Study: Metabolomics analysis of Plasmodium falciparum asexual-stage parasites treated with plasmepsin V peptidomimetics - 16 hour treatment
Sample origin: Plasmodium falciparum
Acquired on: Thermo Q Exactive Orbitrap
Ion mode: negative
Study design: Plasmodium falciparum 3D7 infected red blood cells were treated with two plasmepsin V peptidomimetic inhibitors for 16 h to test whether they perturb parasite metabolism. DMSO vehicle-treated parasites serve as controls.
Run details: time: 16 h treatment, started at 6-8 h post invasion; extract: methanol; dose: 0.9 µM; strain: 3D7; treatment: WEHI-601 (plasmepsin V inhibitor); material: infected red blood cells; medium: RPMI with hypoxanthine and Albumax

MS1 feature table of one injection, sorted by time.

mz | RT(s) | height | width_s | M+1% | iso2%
188.911 | 150 | 1.3e5 | 14 | - | -
822.756 | 150 | 1.2e5 | 6 | - | -
122.954 | 150 | 8.1e4 | 8 | - | -
188.973 | 150 | 7.9e4 | 15 | - | -
895.370 | 151 | 1.2e5 | 14 | - | -
648.119 | 151 | 8.8e4 | 7 | - | -
652.817 | 151 | 8.6e4 | 11 | - | -
842.763 | 152 | 7.7e4 | 7 | - | -
939.706 | 152 | 5.4e4 | 9 | - | -
143.071 | 152 | 4.6e4 | 9 | - | -
767.749 | 153 | 6.2e4 | 9 | - | -
959.719 | 153 | 5.9e4 | 7 | - | -
290.029 | 153 | 4.7e4 | 13 | - | -
813.736 | 155 | 9.5e4 | 17 | - | -
141.982 | 156 | 5.7e4 | 6 | - | -
683.819 | 156 | 5.5e4 | 6 | - | -
792.245 | 157 | 7.4e4 | 26 | - | -
100.978 | 157 | 6.6e4 | 12 | - | -
633.799 | 157 | 5.8e4 | 3 | - | -
1120.634 | 158 | 9.6e4 | 8 | - | -
811.763 | 158 | 9.1e4 | 11 | - | -
845.230 | 158 | 7.4e4 | 29 | - | -
719.097 | 158 | 7.0e4 | 8 | - | -
325.904 | 158 | 5.1e4 | 8 | - | -
984.176 | 159 | 5.9e4 | 7 | - | -
716.790 | 160 | 1.2e5 | 13 | - | -
966.013 | 160 | 1.1e5 | 19 | - | -
705.799 | 161 | 8.9e4 | 24 | - | -
822.755 | 161 | 7.8e4 | 11 | - | -
122.977 | 161 | 6.0e4 | 6 | - | -
213.114 | 161 | 5.4e4 | 4 | - | -
878.711 | 161 | 5.3e4 | 8 | - | -
1071.978 | 162 | 5.9e4 | 11 | - | -
560.817 | 162 | 7.1e4 | 11 | - | -
772.747 | 162 | 5.7e4 | 9 | - | -
171.139 | 163 | 8.9e4 | 45 | - | -
906.737 | 163 | 6.8e4 | 18 | - | -
228.976 | 163 | 6.6e4 | 27 | - | -
932.695 | 163 | 6.4e4 | 13 | - | -
1037.657 | 163 | 6.3e4 | 30 | - | -
825.229 | 164 | 8.3e4 | 18 | - | -
684.110 | 164 | 5.0e4 | 9 | - | -
1015.678 | 164 | 4.7e4 | 9 | - | -
508.836 | 165 | 6.8e4 | 13 | - | -
1085.311 | 165 | 6.6e4 | 7 | - | -
762.485 | 166 | 6.3e4 | 13 | - | -
683.820 | 166 | 5.9e4 | 8 | - | -
100.972 | 166 | 5.8e4 | 8 | - | -
979.345 | 167 | 1.0e5 | 11 | - | -
719.098 | 167 | 6.5e4 | 5 | - | -
122.958 | 167 | 6.1e4 | 8 | - | -
580.315 | 168 | 9.7e4 | 16 | - | -
524.868 | 169 | 4.8e4 | 11 | - | -
488.309 | 169 | 4.7e4 | 15 | - | -
736.799 | 170 | 1.1e5 | 15 | - | -
738.114 | 170 | 7.8e4 | 30 | - | -
1120.635 | 170 | 6.5e4 | 12 | - | -
154.087 | 170 | 6.0e4 | 9 | - | -
758.776 | 171 | 8.7e4 | 14 | - | -
845.731 | 171 | 6.5e4 | 29 | - | -
420.877 | 171 | 5.9e4 | 11 | - | -
825.060 | 171 | 5.2e4 | 8 | - | -
652.791 | 172 | 8.3e4 | 10 | - | -
661.451 | 172 | 7.0e4 | 7 | - | -
633.298 | 173 | 9.0e4 | 10 | 70 | -
325.904 | 173 | 7.8e4 | 5 | - | -
919.701 | 173 | 7.4e4 | 9 | - | -
100.993 | 173 | 6.6e4 | 16 | - | -
100.997 | 173 | 5.1e4 | 5 | - | -
294.938 | 173 | 4.7e4 | 5 | - | -
694.809 | 174 | 1.1e5 | 11 | - | -
1003.673 | 174 | 1.1e5 | 18 | - | -
122.982 | 174 | 5.2e4 | 8 | - | -
517.275 | 174 | 5.0e4 | 6 | - | -
898.209 | 175 | 1.0e5 | 9 | - | -
474.314 | 175 | 8.6e4 | 75 | - | -
207.139 | 175 | 6.5e4 | 4 | - | -
966.680 | 175 | 5.8e4 | 4 | - | -
123.971 | 176 | 1.5e5 | 58 | - | -
838.060 | 176 | 1.2e5 | 24 | - | -
125.900 | 176 | 1.1e5 | 15 | - | -
599.833 | 176 | 7.8e4 | 8 | - | -
652.811 | 176 | 7.0e4 | 11 | - | -
931.193 | 176 | 5.7e4 | 6 | - | -
689.455 | 176 | 5.2e4 | 8 | - | -
303.909 | 178 | 1.1e5 | 13 | - | -
312.011 | 178 | 5.8e4 | 10 | - | -
100.974 | 178 | 5.7e4 | 8 | - | -
1049.987 | 179 | 1.0e5 | 6 | - | -
277.145 | 179 | 7.1e4 | 15 | - | -
188.957 | 180 | 1.2e5 | 148 | - | -
878.211 | 180 | 7.9e4 | 30 | 67 | -
206.047 | 180 | 7.9e4 | 34 | - | -
909.712 | 180 | 5.1e4 | 20 | - | -
992.690 | 180 | 5.0e4 | 7 | - | -
944.025 | 181 | 8.5e4 | 8 | - | -
115.077 | 181 | 7.4e4 | 5 | - | -
630.834 | 181 | 6.7e4 | 10 | - | -
655.292 | 181 | 6.7e4 | 7 | - | -
732.430 | 181 | 5.6e4 | 8 | - | -
